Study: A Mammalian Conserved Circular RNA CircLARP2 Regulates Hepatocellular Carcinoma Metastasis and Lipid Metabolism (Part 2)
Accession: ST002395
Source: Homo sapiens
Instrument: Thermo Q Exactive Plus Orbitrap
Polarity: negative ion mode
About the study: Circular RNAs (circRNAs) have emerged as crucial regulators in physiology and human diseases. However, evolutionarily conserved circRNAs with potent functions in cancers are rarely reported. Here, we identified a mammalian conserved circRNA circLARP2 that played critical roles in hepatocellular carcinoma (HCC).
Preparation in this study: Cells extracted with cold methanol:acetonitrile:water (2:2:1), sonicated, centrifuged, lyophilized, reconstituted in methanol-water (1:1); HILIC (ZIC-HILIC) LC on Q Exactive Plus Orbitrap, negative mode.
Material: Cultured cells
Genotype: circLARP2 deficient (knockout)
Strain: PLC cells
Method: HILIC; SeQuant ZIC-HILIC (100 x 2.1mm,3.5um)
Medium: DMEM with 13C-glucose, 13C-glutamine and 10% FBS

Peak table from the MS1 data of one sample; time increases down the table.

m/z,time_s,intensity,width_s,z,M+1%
320.871,276,2.4e5,82,-,-
522.838,276,1.5e5,34,-,-
612.810,276,1.4e5,4,-,-
128.950,277,4.2e5,107,-,-
411.254,277,1.4e5,2,-,-
118.927,277,4.1e5,2,-,-
265.266,277,7.0e5,2,1,18
267.273,277,5.7e5,2,1,15
263.260,277,5.8e5,2,1,25
144.103,277,4.0e5,2,-,-
444.333,277,3.7e5,2,1,22
512.321,277,3.6e5,2,1,32
269.280,277,3.5e5,2,-,-
261.253,277,3.2e5,2,-,-
522.354,277,2.3e5,2,1,28
456.373,277,2.2e5,2,-,-
454.367,277,2.2e5,2,1,29
520.347,277,1.9e5,2,-,-
524.361,277,1.8e5,2,-,-
580.308,277,1.8e5,2,-,-
188.093,277,1.8e5,2,-,-
126.930,277,1.6e5,20,-,-
452.360,277,1.5e5,2,1,40
498.263,277,1.5e5,2,-,-
323.220,277,1.4e5,2,-,-
260.902,278,1.6e5,40,-,-
433.218,278,1.5e5,2,-,-
365.231,279,3.4e5,2,1,18
158.978,279,2.3e5,5,-,-
118.927,279,4.2e5,1,-,-
394.236,279,1.4e5,2,-,-
421.260,280,1.9e5,2,-,-
677.300,280,2.8e5,2,1,34
481.304,280,2.4e5,2,-,-
745.288,280,1.4e5,2,-,-
549.352,281,8.7e5,2,-,-
553.365,281,7.6e5,2,1,24
550.355,281,6.1e5,2,-,-
548.349,281,5.6e5,2,-,-
606.303,281,4.6e5,2,1,27
